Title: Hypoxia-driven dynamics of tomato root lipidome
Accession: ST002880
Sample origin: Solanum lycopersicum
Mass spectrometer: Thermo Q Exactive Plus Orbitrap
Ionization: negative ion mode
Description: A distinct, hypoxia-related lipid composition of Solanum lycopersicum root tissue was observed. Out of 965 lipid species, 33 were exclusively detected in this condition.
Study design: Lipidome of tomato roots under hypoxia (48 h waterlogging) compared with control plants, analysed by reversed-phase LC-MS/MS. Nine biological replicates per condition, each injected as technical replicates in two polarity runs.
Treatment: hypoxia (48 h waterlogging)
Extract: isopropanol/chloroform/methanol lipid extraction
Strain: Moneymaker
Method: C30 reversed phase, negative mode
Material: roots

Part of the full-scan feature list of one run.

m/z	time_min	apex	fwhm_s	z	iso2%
128.927	8.33	2.2e5	463	-	-
115.960	8.33	1.7e5	18	-	-
527.396	8.33	7.8e4	21	-	-
792.483	8.36	5.9e5	19	1	12
116.969	8.36	8.8e4	32	-	-
580.362	8.38	1.5e5	13	1	-
116.924	8.38	1.4e5	75	-	-
300.777	8.38	5.6e4	43	-	-
681.459	8.38	5.6e4	19	-	-
115.915	8.41	1.9e5	37	-	-
115.960	8.41	1.8e5	27	-	-
449.364	8.41	1.4e5	11	-	-
144.979	8.41	9.4e4	27	-	-
522.357	8.44	4.1e5	10	1	-
100.925	8.46	6.6e5	38	-	-
825.457	8.46	1.2e5	10	1	-
158.981	8.46	1.1e5	13	-	-
734.477	8.46	9.5e4	8	1	-
754.503	8.49	7.7e4	14	-	-
923.507	8.49	5.5e4	8	-	-
130.928	8.54	4.4e5	24	-	-
176.912	8.54	3.0e5	6	-	-
514.383	8.54	6.4e4	6	-	-
158.911	8.57	1.0e5	16	-	-
132.927	8.57	6.2e4	52	-	-
443.824	8.57	6.0e4	64	-	-
840.540	8.59	7.9e4	24	-	-
456.833	8.59	5.6e4	17	-	-
641.464	8.62	2.4e5	10	1	-
327.291	8.62	2.1e5	10	1	-
729.178	8.62	1.1e5	6	1	49
287.904	8.65	7.9e4	68	-	-
704.430	8.67	4.1e5	13	1	13
513.380	8.67	1.5e5	17	-	-
214.909	8.67	9.9e4	108	-	-
401.881	8.67	8.9e4	92	-	-
119.931	8.67	8.2e4	70	-	-
567.367	8.70	8.4e4	5	-	-
115.959	8.73	1.6e5	11	-	-
112.980	8.75	1.2e5	29	-	-
564.368	8.75	5.9e4	11	-	-
399.348	8.81	1.3e5	10	1	-
112.946	8.81	1.3e5	27	-	-
144.917	8.81	1.1e5	60	-	-
695.475	8.81	5.7e4	8	-	-
115.941	8.83	1.1e5	56	-	-
752.488	8.83	8.3e4	17	-	-
158.981	8.86	1.7e5	16	-	-
115.880	8.86	1.6e5	14	-	-
248.960	8.86	1.4e5	13	-	-
399.185	8.86	1.2e5	6	-	-
116.887	8.86	8.5e4	11	-	-
161.918	8.86	6.5e4	17	-	-
312.837	8.86	5.6e4	22	-	-
542.165	8.89	1.8e5	13	1	-
113.023	8.91	2.2e5	16	-	-
794.499	8.91	1.6e5	16	1	-
274.896	8.94	2.2e5	211	-	-
115.915	8.94	1.7e5	40	-	-
428.187	8.97	6.3e5	14	1	-
593.406	8.97	2.3e5	8	1	-
101.923	8.97	1.9e5	147	-	-
334.855	8.97	1.8e5	100	-	-
112.980	8.97	1.5e5	24	-	-
158.909	8.97	1.5e5	29	-	-
333.856	8.97	1.4e5	57	-	-
528.399	8.97	1.4e5	22	-	-
330.857	8.97	1.2e5	51	-	-
338.858	8.97	1.2e5	21	-	-
335.856	8.97	1.1e5	43	-	-
280.898	8.97	9.6e4	14	-	-
188.887	8.97	9.5e4	37	-	-
202.939	8.97	5.7e4	29	-	-
102.931	8.99	2.6e5	142	-	-
336.856	8.99	2.4e5	88	-	-
283.264	8.99	2.1e5	14	1	-
190.888	8.99	1.5e5	19	-	-
644.181	8.99	1.4e5	18	-	-
135.894	8.99	1.4e5	54	-	-
329.270	8.99	1.1e5	11	-	-
115.915	9.02	1.8e5	41	-	-
112.998	9.02	6.3e4	51	-	-
159.039	9.05	1.5e5	24	-	-
112.980	9.05	1.5e5	29	-	-
127.039	9.07	6.4e4	57	-	-
158.965	9.07	6.3e4	22	-	-
527.396	9.10	4.0e5	21	-	-
176.912	9.10	1.9e5	6	-	-
158.982	9.10	1.6e5	21	-	-
157.900	9.10	1.6e5	184	-	-
159.982	9.10	7.8e4	49	-	-
132.928	9.10	6.6e4	26	-	-
384.263	9.10	6.3e4	25	-	-
844.570	9.10	5.6e4	19	-	-
683.474	9.15	1.6e5	21	1	-
144.929	9.15	8.4e4	8	-	-
624.425	9.18	6.5e5	19	1	10
619.422	9.18	3.7e5	19	1	-
173.925	9.18	1.9e5	135	-	-
112.998	9.18	7.4e4	37	-	-
